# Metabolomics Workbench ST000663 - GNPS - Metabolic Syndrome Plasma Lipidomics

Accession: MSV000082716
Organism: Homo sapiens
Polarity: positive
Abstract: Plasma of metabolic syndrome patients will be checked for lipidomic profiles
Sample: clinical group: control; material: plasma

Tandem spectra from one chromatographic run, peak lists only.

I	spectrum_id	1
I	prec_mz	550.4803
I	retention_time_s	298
m/z,интенсивность
550.4828,1.000
533.3727,0.055
532.3954,0.082
490.2568,0.328
335.1129,0.087
326.1439,0.086
326.1278,0.043
286.1114,0.220
221.0885,0.070
88.1135,0.583

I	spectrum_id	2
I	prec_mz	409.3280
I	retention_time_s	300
m/z,интенсивность
392.3175,0.092
392.2883,0.705
280.1561,0.117
237.1491,0.057
177.0897,0.142
167.0322,0.195
151.0749,0.177
150.0258,0.343
149.0234,1.000
71.0843,0.055

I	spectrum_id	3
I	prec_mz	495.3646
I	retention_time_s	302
m/z,интенсивность
495.3639,0.632
419.3511,1.000
413.2654,0.192
169.0465,0.048
153.0529,0.206
125.0604,0.191

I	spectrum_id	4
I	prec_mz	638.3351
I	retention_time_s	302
m/z,интенсивность
638.3336,0.134
621.3054,1.000
565.2451,0.169
509.1808,0.259
453.1180,0.057
335.1766,0.050
279.1173,0.050
271.2037,0.032
223.0495,0.041

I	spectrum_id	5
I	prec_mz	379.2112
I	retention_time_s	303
m/z,интенсивность
358.2636,0.190
275.0159,0.111
274.9738,0.111
256.9638,0.179
232.9659,0.154
214.9538,1.000
186.9314,0.138
172.9454,0.441
149.0309,0.123
149.0213,0.191

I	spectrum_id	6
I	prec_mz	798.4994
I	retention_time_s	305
m/z,интенсивность
780.5668,0.058
770.5179,0.104
556.5710,0.039
391.2827,1.000
279.1652,0.186
261.1494,0.077
219.1759,0.060
184.0751,0.275
167.0365,0.063
149.0216,0.243

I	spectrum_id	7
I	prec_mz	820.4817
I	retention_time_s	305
m/z,интенсивность
820.4794,1.000
803.5030,0.072
792.4927,0.238
789.4648,0.119
786.6024,0.142
588.9376,0.219
588.4471,0.157
341.0960,0.156
220.1811,0.088
184.0736,0.243

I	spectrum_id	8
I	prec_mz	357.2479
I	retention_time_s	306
m/z,интенсивность
357.2461,1.000
348.2419,0.306
264.2701,0.178
222.0204,0.023
195.9208,0.022
184.0794,0.223
180.9576,0.126
162.9460,0.276
136.9294,0.073
118.9173,0.068

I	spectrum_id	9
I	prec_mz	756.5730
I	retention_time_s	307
m/z,интенсивность
698.5256,0.090
698.5101,0.081
545.5055,1.000
366.3980,0.039
327.3079,0.181
201.1591,0.044
187.1432,0.047
184.0729,0.463
149.1326,0.042
135.1161,0.083

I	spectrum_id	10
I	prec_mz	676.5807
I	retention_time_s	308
m/z,интенсивность
658.5298,0.050
185.0760,0.258
184.0731,1.000
125.0001,0.033

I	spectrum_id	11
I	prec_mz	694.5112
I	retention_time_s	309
m/z,интенсивность
694.5123,1.000
664.9838,0.085
654.4140,0.052
636.4229,0.010
579.5258,0.095
492.4741,0.138
474.4631,0.115
448.7861,0.026
280.2625,0.018
236.2327,0.015

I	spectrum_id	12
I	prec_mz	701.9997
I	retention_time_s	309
m/z,интенсивность
702.0021,1.000
669.3748,0.186
514.4384,0.109
492.4738,0.189
474.4685,0.090
456.2656,0.046
447.2455,0.056
360.9898,0.041
355.0689,0.060
184.0717,0.430

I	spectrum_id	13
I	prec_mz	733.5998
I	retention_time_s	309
m/z,интенсивность
675.5396,1.000
414.2975,0.052
184.0727,0.518

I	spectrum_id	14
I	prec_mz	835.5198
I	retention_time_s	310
m/z,интенсивность
835.5166,0.382
817.5782,1.000
800.4576,0.178
773.5014,0.184
511.4908,0.134
493.4806,0.749
492.4669,0.300
475.4742,0.165
264.2674,0.121
236.2376,0.138

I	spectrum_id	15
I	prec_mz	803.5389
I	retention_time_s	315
m/z,интенсивность
803.5327,1.000
785.5859,0.429
741.5285,0.063
741.4988,0.167
702.5568,0.083
674.3925,0.050
504.2883,0.067
413.2673,0.541
311.1942,0.049
184.0727,0.251

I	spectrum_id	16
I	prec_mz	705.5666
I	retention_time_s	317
m/z,интенсивность
705.5651,1.000
703.2977,0.013
702.5480,0.025
701.5572,0.036
649.4903,0.017
187.0835,0.017
186.0762,0.107
185.0764,0.098
184.0724,0.288
124.9983,0.012

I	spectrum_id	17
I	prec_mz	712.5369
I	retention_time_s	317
m/z,интенсивность
712.5375,1.000
701.5569,0.745
695.5043,0.065
683.0015,0.046
664.4642,0.305
540.4767,0.240
518.4855,0.052
500.4774,0.072
184.0723,0.387

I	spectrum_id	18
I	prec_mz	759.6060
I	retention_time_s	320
m/z,интенсивность
701.5576,1.000
184.0726,0.302

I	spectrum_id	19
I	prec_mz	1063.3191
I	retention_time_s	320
m/z,интенсивность
1063.3164,1.000
724.5606,0.064
724.5308,0.108
723.5419,0.243
702.5842,0.038
702.5621,0.204
702.5357,0.034
701.5567,0.291
575.5076,0.031
184.0740,0.065

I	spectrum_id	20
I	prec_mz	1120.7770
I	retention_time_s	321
m/z,интенсивность
1120.7859,0.985
863.4968,0.064
721.0320,1.000
720.5308,0.891
691.4969,0.035
690.9922,0.055
518.4880,0.033

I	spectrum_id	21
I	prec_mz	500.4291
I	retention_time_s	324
m/z,интенсивность
500.4289,1.000
440.3955,0.027
374.9722,0.050
325.3094,0.317
101.0654,0.046

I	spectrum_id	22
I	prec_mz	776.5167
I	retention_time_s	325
m/z,интенсивность
776.5221,1.000
717.4527,0.046
717.4258,0.026
593.4527,0.054
571.4677,0.035
445.1122,0.030
371.0895,0.022
355.0696,0.060
185.0778,0.021
184.0731,0.161

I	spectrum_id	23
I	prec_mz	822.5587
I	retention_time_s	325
m/z,интенсивность
822.5513,1.000
804.5472,0.010
763.4811,0.011
704.4971,0.021
639.4577,0.012
604.3428,0.011
586.3293,0.016
432.3662,0.008
432.3542,0.013
184.0733,0.146

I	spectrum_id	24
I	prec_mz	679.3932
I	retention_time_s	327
m/z,интенсивность
679.3845,1.000
621.3517,0.079
185.0745,0.069
184.0735,0.166
124.9992,0.045
59.0640,0.108

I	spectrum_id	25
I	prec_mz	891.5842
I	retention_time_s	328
m/z,интенсивность
891.5810,1.000
804.5524,0.298
799.5023,0.596
743.4541,0.067
742.4352,0.076
614.5300,0.137
564.3422,0.176
525.2809,0.069
362.1721,0.098
219.1742,0.413

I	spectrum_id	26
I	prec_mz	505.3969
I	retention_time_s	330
m/z,интенсивность
487.3705,0.974
445.3654,0.765
427.3457,1.000
191.1078,0.087
167.0686,0.887
137.0624,0.111
97.1001,0.031
59.0604,0.073

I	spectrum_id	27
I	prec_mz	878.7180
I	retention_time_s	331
m/z,интенсивность
861.5480,0.114
601.5164,1.000
431.3456,0.069
184.0721,0.031

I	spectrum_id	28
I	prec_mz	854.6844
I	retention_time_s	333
m/z,интенсивность
854.6796,0.085
810.4927,0.047
429.3725,0.329
408.3111,0.043
391.2840,1.000
279.1586,0.087
261.1497,0.039
167.0341,0.063
149.0229,0.167

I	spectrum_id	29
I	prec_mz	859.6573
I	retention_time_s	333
m/z,интенсивность
859.6532,0.659
469.3583,0.151
413.2644,1.000
184.0724,0.049

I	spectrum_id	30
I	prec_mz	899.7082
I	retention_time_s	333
m/z,интенсивность
899.6994,0.318
839.5118,0.058
795.5282,0.093
781.5622,0.086
731.5312,0.119
453.3901,1.000
453.3302,0.636
435.3736,0.074
429.3721,0.243
184.0740,0.042

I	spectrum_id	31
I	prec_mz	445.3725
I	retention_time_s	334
m/z,интенсивность
445.3747,0.378
428.3515,1.000
400.3601,0.334
186.1192,0.045
185.1204,0.152
139.1100,0.039

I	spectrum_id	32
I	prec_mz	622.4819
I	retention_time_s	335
m/z,интенсивность
604.4619,0.413
592.3948,0.307
587.4758,0.306
566.2586,1.000
510.1930,0.760
280.1208,0.281
184.0852,0.114
184.0738,0.570
184.0647,0.114

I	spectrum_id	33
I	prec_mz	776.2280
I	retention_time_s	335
m/z,интенсивность
776.2254,1.000
741.1904,0.134
503.1063,0.172
445.1182,0.246
429.0856,0.200
371.0992,0.444
355.0691,0.431
341.0170,0.133
281.0500,0.148
184.0730,0.074

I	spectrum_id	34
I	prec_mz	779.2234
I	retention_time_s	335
m/z,интенсивность
779.2234,1.000
730.5361,0.191
448.1165,0.223
373.1007,0.263
372.1017,0.209
358.0686,0.193
357.0670,0.219
356.0719,0.237
355.0692,0.199
184.0723,0.224

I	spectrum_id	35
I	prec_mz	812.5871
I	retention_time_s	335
m/z,интенсивность
754.5352,1.000
184.0736,0.179

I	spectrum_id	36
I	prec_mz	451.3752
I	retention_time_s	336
m/z,интенсивность
451.3734,0.525
421.7559,0.068
409.3406,1.000
392.3622,0.261
373.3055,0.382
307.2257,0.289
251.1644,0.104
177.0887,0.395
165.0849,0.212
151.0777,0.061

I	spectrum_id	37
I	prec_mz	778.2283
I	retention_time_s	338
m/z,интенсивность
778.2254,1.000
752.5149,0.072
447.1129,0.076
429.0868,0.084
373.0930,0.118
371.1029,0.178
357.0692,0.132
356.0648,0.096
355.0683,0.147
184.0722,0.095

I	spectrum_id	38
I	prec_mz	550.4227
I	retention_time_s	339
m/z,интенсивность
550.4197,1.000
532.4189,0.080
532.3752,0.021
508.2578,0.020
490.2772,0.040
396.4165,0.126
378.4312,0.026
378.4085,0.315
291.1283,0.031
155.0103,0.023

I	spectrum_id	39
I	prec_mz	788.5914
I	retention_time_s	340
m/z,интенсивность
730.5333,1.000
184.0730,0.193

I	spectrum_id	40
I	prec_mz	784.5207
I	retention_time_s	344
m/z,интенсивность
780.5812,0.088
780.5466,0.154
728.4916,0.042
719.5333,0.084
219.1745,1.000
187.0761,0.064
186.0809,0.080
185.0756,0.181
184.0716,0.983
153.1396,0.039

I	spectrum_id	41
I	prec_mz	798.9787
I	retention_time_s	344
m/z,интенсивность
794.6741,0.069
745.5800,0.089
615.4983,0.102
507.3655,0.074
483.3653,0.090
391.2799,1.000
279.1598,0.228
184.0721,0.716
167.0350,0.079
149.0232,0.161

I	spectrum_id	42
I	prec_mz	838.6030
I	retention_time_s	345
m/z,интенсивность
838.6002,0.133
780.5477,1.000
578.5270,0.037
184.0726,0.138

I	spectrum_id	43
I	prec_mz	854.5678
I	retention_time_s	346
m/z,интенсивность
854.5620,0.967
837.5416,0.116
577.5156,1.000
184.0729,0.118

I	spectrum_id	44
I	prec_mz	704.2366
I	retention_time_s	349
m/z,интенсивность
685.5613,0.040
184.0731,1.000
124.9998,0.052

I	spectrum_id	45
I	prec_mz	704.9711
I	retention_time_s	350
m/z,интенсивность
702.3118,0.055
686.5643,0.103
185.0760,0.399
184.0735,1.000
125.0005,0.085

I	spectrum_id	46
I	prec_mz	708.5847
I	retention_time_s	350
m/z,интенсивность
708.5740,1.000
704.5972,0.117
704.5734,0.180
350.2376,0.021
188.0814,0.047
187.0794,0.055
186.0763,0.259
185.0777,0.232
184.0729,0.568
125.0007,0.100

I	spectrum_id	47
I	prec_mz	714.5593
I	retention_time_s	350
m/z,интенсивность
703.9399,0.048
703.5706,1.000
666.4736,0.527
573.5173,0.043
573.4836,0.158
542.4886,0.286
502.4798,0.060
184.0728,0.364

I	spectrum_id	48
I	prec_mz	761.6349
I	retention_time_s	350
m/z,интенсивность
703.5722,1.000
633.4218,0.060
525.3047,0.079
524.3290,0.030
521.5212,0.039
502.4957,0.034
478.3205,0.059
184.0723,0.354

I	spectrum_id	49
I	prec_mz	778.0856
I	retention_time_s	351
m/z,интенсивность
758.5518,0.449
757.5538,0.991
756.5474,1.000
725.5613,0.030
185.0742,0.073
184.0728,0.725

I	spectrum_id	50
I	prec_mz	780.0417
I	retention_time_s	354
m/z,интенсивность
758.5516,0.031
756.5545,0.031
184.0727,1.000

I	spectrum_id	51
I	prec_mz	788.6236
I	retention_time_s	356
m/z,интенсивность
788.6196,1.000
783.5659,0.021
782.5653,0.047
777.5767,0.019
776.5688,0.031
770.6077,0.013
728.5162,0.014
647.4991,0.146
603.5330,0.095
184.0725,0.216

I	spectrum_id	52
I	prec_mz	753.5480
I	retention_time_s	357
m/z,интенсивность
753.5413,0.235
745.5461,0.031
744.6125,0.031
744.5442,0.147
707.5363,0.599
706.5345,1.000
694.4979,0.074
184.0721,0.764

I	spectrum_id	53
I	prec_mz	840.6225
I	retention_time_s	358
m/z,интенсивность
782.5645,1.000
184.0724,0.144

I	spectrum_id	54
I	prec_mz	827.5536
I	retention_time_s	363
m/z,интенсивность
827.5603,1.000
824.9612,0.030
810.5573,0.037
769.4800,0.029
627.5595,0.026
627.5242,0.059
623.5249,0.026
551.3144,0.055
478.3315,0.065
184.0724,0.191

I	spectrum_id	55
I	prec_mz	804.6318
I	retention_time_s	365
m/z,интенсивность
801.9525,0.097
784.5759,0.540
783.5738,0.874
782.5705,0.526
745.4755,1.000
621.4860,0.813
599.5222,0.096
413.2675,0.106
185.0737,0.116
184.0725,0.690

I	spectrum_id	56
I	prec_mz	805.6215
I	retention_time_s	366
m/z,интенсивность
805.6163,1.000
786.5657,0.045
783.5683,0.037
782.5646,0.088
746.4841,0.059
746.4594,0.064
745.4617,0.038
622.4905,0.090
600.4985,0.031
184.0735,0.543

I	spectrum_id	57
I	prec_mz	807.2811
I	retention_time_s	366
m/z,интенсивность
185.0760,0.035
184.0731,1.000
125.0001,0.052

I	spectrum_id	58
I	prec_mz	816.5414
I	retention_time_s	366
m/z,интенсивность
809.5784,0.117
808.5712,0.707
807.5679,1.000
806.5652,0.566
185.0759,0.035
184.0731,0.320

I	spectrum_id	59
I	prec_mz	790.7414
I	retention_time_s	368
m/z,интенсивность
758.5628,0.036
756.5484,0.034
732.5453,1.000
649.5109,0.060
404.3858,0.191
369.3482,0.732
184.0723,0.691

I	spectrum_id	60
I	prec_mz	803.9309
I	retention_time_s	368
m/z,интенсивность
783.5653,0.948
782.5623,1.000
413.2651,0.055
185.0750,0.049
184.0725,0.558

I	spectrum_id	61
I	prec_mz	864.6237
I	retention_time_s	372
m/z,интенсивность
864.6122,0.235
847.4948,0.034
806.5613,1.000
804.5470,0.055
628.5263,0.118
540.5267,0.152
526.3227,0.212
522.5186,0.114
184.0719,0.158

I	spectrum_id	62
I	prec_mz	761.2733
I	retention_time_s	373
m/z,интенсивность
758.5659,0.038
186.0775,0.130
185.0763,0.288
184.0735,1.000
125.0003,0.045

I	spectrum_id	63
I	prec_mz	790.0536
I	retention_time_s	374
m/z,интенсивность
790.0419,1.000
783.5696,0.041
782.5630,0.091
664.2773,0.043
661.9203,0.046
526.3294,0.117
502.3397,0.047
502.3241,0.048
478.3241,0.142
184.0744,0.128

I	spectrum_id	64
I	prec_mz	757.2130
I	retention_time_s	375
m/z,интенсивность
185.0767,0.063
184.0729,1.000

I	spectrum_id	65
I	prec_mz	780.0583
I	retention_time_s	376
m/z,интенсивность
760.5690,0.234
759.5659,1.000
758.5637,0.881
185.0769,0.061
184.0729,0.585

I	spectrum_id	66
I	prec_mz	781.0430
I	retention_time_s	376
m/z,интенсивность
761.5756,0.423
760.5970,0.166
760.5668,0.648
759.5682,1.000
758.5602,0.673
721.4786,0.569
597.4814,0.427
575.5053,0.180
185.0775,0.158
184.0729,0.831

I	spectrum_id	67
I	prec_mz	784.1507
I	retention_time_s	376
m/z,интенсивность
185.0762,0.189
184.0732,1.000
124.9995,0.049

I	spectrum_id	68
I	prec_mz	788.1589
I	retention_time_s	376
m/z,интенсивность
783.5839,0.216
783.5622,0.539
782.5764,0.522
782.5501,0.313
759.5778,0.690
758.5945,0.287
758.5625,0.516
186.0760,0.194
185.0754,0.283
184.0732,1.000

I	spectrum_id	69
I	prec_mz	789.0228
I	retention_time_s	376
m/z,интенсивность
784.5710,0.156
784.5532,0.234
783.5663,0.859
782.5739,0.758
760.5603,0.385
759.5596,0.307
758.5572,0.692
186.0742,0.343
185.0766,0.285
184.0739,1.000

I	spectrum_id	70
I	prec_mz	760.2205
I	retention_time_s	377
m/z,интенсивность
757.1306,0.036
185.0755,0.256
184.0725,1.000
124.9998,0.063

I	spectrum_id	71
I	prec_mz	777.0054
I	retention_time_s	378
m/z,интенсивность
761.5668,0.044
760.5801,0.266
760.5566,0.140
759.5702,1.000
758.6304,0.068
758.5758,0.328
758.5426,0.106
635.5236,0.067
185.0760,0.108
184.0715,0.612

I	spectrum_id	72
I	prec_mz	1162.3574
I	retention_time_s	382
m/z,интенсивность
1162.3442,0.103
808.5816,0.319
785.5847,0.186
784.5810,0.476
782.5652,0.278
759.5667,0.187
758.5644,1.000
747.5712,0.162
746.5651,0.156
184.0730,0.110

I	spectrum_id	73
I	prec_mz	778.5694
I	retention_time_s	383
m/z,интенсивность
778.5657,1.000
758.5542,0.012
748.5638,0.012
637.5153,0.013
623.4935,0.009
579.5296,0.151
478.3286,0.015
327.2933,0.009
253.2557,0.014
184.0727,0.164

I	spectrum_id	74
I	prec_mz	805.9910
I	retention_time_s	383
m/z,интенсивность
786.5846,0.036
785.5853,0.955
784.5818,1.000
185.0770,0.039
184.0735,0.540

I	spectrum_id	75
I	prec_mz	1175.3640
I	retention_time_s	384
m/z,интенсивность
808.5856,0.250
807.5699,0.065
786.5930,0.094
785.5853,0.332
784.5774,1.000
782.5667,0.136
758.5679,0.309
747.5702,0.184
746.5643,0.195
184.0728,0.116

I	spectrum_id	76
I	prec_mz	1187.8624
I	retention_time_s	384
m/z,интенсивность
1187.8643,0.546
809.5856,0.179
808.5993,0.134
808.5682,0.218
807.5628,0.105
806.5660,0.466
785.5897,0.378
784.5817,1.000
772.5720,0.180
184.0725,0.128

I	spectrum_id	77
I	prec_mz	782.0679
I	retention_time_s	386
m/z,интенсивность
761.5943,0.035
761.5716,0.112
760.5790,0.072
760.5549,0.073
759.5703,0.202
759.5443,0.098
758.5637,0.114
722.4887,0.045
185.0736,0.106
184.0720,1.000

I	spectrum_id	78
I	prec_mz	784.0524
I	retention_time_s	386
m/z,интенсивность
185.0751,0.043
184.0725,1.000

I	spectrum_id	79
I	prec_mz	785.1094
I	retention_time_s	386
m/z,интенсивность
782.0606,0.063
184.0724,1.000
124.9996,0.088
86.0976,0.042

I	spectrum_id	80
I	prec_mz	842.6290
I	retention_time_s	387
m/z,интенсивность
842.6259,0.228
784.5790,1.000
184.0730,0.166

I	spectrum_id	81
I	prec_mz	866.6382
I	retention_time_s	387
m/z,интенсивность
808.5767,1.000
806.5621,0.120
184.0748,0.157

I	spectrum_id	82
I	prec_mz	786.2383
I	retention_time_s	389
m/z,интенсивность
783.0635,0.033
185.0756,0.199
184.0727,1.000
124.9994,0.047

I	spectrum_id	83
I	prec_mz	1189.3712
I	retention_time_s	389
m/z,интенсивность
810.5894,0.157
809.5852,0.394
808.5781,0.395
793.5897,0.033
792.5847,0.043
786.5854,0.231
785.5821,0.799
784.5776,1.000
767.5737,0.036
184.0725,0.130

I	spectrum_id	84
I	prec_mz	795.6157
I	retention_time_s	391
m/z,интенсивность
785.5800,0.058
784.5775,0.078
778.5539,0.119
766.5675,0.042
579.5293,1.000
185.0765,0.067
184.0726,0.288

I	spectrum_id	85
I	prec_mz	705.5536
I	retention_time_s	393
m/z,интенсивность
564.5053,0.506
563.5131,0.046
447.1117,0.055
185.0808,0.129
184.0733,1.000

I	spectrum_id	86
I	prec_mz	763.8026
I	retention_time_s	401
m/z,интенсивность
761.1342,0.055
187.0797,0.050
186.0771,0.357
185.0757,0.460
184.0729,1.000
124.9995,0.031

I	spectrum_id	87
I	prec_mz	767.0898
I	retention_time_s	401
m/z,интенсивность
764.1293,0.032
626.5093,0.043
625.5158,1.000
341.3007,0.043
184.0725,0.505

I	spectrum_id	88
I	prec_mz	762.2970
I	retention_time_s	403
m/z,интенсивность
185.0756,0.200
184.0729,1.000
124.9995,0.050

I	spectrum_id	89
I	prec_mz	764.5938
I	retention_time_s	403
m/z,интенсивность
764.5916,1.000
762.5884,0.007
762.1225,0.006
761.5710,0.007
579.5319,0.080
187.0803,0.013
186.0768,0.069
185.0748,0.065
184.0725,0.156

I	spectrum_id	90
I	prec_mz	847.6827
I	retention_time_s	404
m/z,интенсивность
760.5789,1.000
184.0725,0.149

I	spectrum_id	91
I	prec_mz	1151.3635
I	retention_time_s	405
m/z,интенсивность
1151.3618,0.370
782.5649,0.484
782.5325,0.078
781.5816,0.044
762.5834,0.042
761.5766,0.123
760.5814,1.000
748.5812,0.162
746.6055,0.041
184.0744,0.110

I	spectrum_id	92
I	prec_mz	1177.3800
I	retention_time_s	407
m/z,интенсивность
834.5909,0.499
811.6014,0.123
810.6052,0.388
808.5880,0.176
787.6039,0.197
786.5949,0.486
782.5768,0.109
761.5834,0.271
760.5836,1.000
184.0731,0.252

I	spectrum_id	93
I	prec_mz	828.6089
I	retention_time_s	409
m/z,интенсивность
828.6082,1.000
812.6202,0.008
812.5992,0.035
811.5991,0.166
810.5921,0.162
786.5736,0.013
770.5897,0.016
687.5613,0.008
185.0784,0.008
184.0727,0.213

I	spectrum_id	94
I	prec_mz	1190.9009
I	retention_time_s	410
m/z,интенсивность
811.6038,0.212
810.5957,0.764
809.5815,0.058
808.5767,0.107
787.6003,0.110
786.5942,1.000
774.6020,0.032
761.5856,0.047
760.5786,0.144
184.0734,0.129

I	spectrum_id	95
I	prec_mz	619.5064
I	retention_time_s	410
m/z,интенсивность
619.5018,1.000
591.4666,0.061
563.4528,0.071
563.4348,0.070
535.4130,0.043
507.3696,0.116
395.2579,0.062
353.2115,0.041
297.1485,0.172
255.0986,0.049

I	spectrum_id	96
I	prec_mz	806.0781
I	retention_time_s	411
m/z,интенсивность
806.0670,1.000
786.6001,0.066
782.5628,0.033
765.4508,0.065
665.9478,0.061
603.5512,0.044
506.3734,0.040
506.3483,0.098
502.3316,0.305
184.0715,0.153

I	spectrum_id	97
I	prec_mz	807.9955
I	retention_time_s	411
m/z,интенсивность
787.5993,0.908
786.5948,1.000
185.0760,0.037
184.0725,0.474

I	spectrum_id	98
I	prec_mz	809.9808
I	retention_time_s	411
m/z,интенсивность
791.6359,0.037
184.0729,1.000

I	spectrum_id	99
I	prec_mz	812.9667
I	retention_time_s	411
m/z,интенсивность
809.9893,0.082
186.0771,0.154
185.0757,0.400
184.0728,1.000
124.9995,0.050

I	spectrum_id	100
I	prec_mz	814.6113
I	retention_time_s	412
m/z,интенсивность
814.6072,1.000
812.5923,0.006
811.9810,0.008
187.0818,0.013
186.0753,0.044
185.0764,0.050
184.0725,0.145
86.0965,0.007
